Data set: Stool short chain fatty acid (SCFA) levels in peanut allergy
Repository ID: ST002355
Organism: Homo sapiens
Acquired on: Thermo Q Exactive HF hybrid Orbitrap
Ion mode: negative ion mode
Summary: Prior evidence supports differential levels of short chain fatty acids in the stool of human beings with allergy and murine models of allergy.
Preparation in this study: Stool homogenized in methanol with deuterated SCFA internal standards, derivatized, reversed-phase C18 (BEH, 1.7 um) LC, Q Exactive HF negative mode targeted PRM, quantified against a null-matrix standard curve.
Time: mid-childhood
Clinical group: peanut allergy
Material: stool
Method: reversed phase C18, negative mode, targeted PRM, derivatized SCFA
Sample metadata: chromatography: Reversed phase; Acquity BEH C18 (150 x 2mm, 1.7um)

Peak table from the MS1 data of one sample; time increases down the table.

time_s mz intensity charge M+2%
345 321.9414 1.5e4 - -
345 235.8617 1.2e4 - -
345 296.9679 1.1e4 - -
345 273.0923 2.5e4 - -
345 232.0462 2.3e4 - -
345 304.9143 2.3e4 - -
345 433.1334 1.8e4 - -
345 220.9656 1.5e4 - -
345 335.8966 1.2e4 - -
346 448.0709 2.0e4 - -
346 309.0478 1.5e4 - -
346 301.9846 1.3e4 - -
346 287.9060 1.1e4 - -
346 174.9966 9.2e3 - -
346 174.9143 8.7e3 - -
346 339.9094 8.2e3 - -
346 292.0249 2.0e4 - -
346 295.9824 1.8e4 - -
346 294.9702 1.6e4 - -
346 362.9413 1.5e4 - -
346 260.0057 2.8e4 - -
346 428.1173 2.4e4 - -
346 226.9972 1.9e4 - -
346 456.0738 1.8e4 - -
346 150.0188 1.8e4 - -
346 300.9025 1.8e4 - -
346 294.9431 1.3e4 - -
346 322.9140 1.2e4 - -
346 340.0029 1.2e4 - -
346 289.0240 1.2e4 - -
346 293.9537 1.2e4 - -
347 331.9699 2.7e4 - -
347 167.0343 2.0e4 - -
347 389.1221 1.9e4 - -
347 291.9559 1.8e4 - -
347 430.1143 1.4e4 - -
347 338.0044 1.4e4 - -
347 181.0804 1.2e4 - -
347 156.0658 1.1e4 - -
347 182.8969 8.8e3 - -
347 300.9968 2.5e4 - -
347 259.9339 2.0e4 - -
347 407.9909 1.6e4 - -
347 324.1204 1.5e4 - -
347 164.0458 2.5e4 - -
347 433.8716 1.3e4 - -
347 183.0269 1.1e4 - -
347 156.9245 1.1e4 - -
347 347.0847 2.3e4 - -
347 322.0628 2.2e4 - -
347 399.9574 1.7e4 - -
347 324.8588 9.8e3 - -
347 321.9039 8.0e3 - -
348 330.8995 1.4e4 - -
348 474.9551 1.1e4 - -
348 300.0676 1.0e4 - -
348 172.9364 9.6e3 - -
348 156.8941 1.4e4 - -
348 310.9735 1.2e4 - -
348 359.8715 8.2e3 - -
348 343.8674 1.9e4 - -
348 185.0425 1.3e4 - -
348 150.9819 1.3e4 - -
348 427.8586 9.1e3 - -
348 164.8947 8.7e3 - -
349 183.9125 1.1e4 - -
349 488.8290 1.1e4 - -
349 316.9063 9.7e3 - -
349 246.9364 9.4e3 - -
349 250.8876 7.9e3 - -
349 308.1460 7.7e3 - -
349 203.3274 7.2e3 - -
349 225.9155 7.1e3 - -
349 266.0672 2.5e4 - -
349 178.8148 1.4e4 - -
349 310.0547 1.2e4 - -
349 291.8840 1.1e4 - -
349 200.1659 1.0e4 - -
349 191.9300 9.9e3 - -
349 180.9225 9.2e3 - -
349 186.0014 9.0e3 - -
349 187.0138 9.0e3 - -
349 224.9129 8.3e3 - -
349 335.8964 8.2e3 - -
349 187.9339 7.5e3 - -
349 216.9187 6.8e3 - -
349 176.8167 1.2e4 - -
349 157.8707 1.2e4 - -
349 334.0547 9.1e3 - -
349 207.9834 5.2e3 - -
350 291.8654 9.7e3 - -
350 156.9150 7.9e3 - -
350 375.8441 6.6e3 - -
350 252.9967 1.2e4 - -
350 246.9653 1.2e4 - -
350 277.0944 7.5e3 - -
350 341.9059 5.7e3 - -
350 222.9835 5.4e3 - -
350 216.9370 1.0e4 - -
350 219.9230 8.7e3 - -
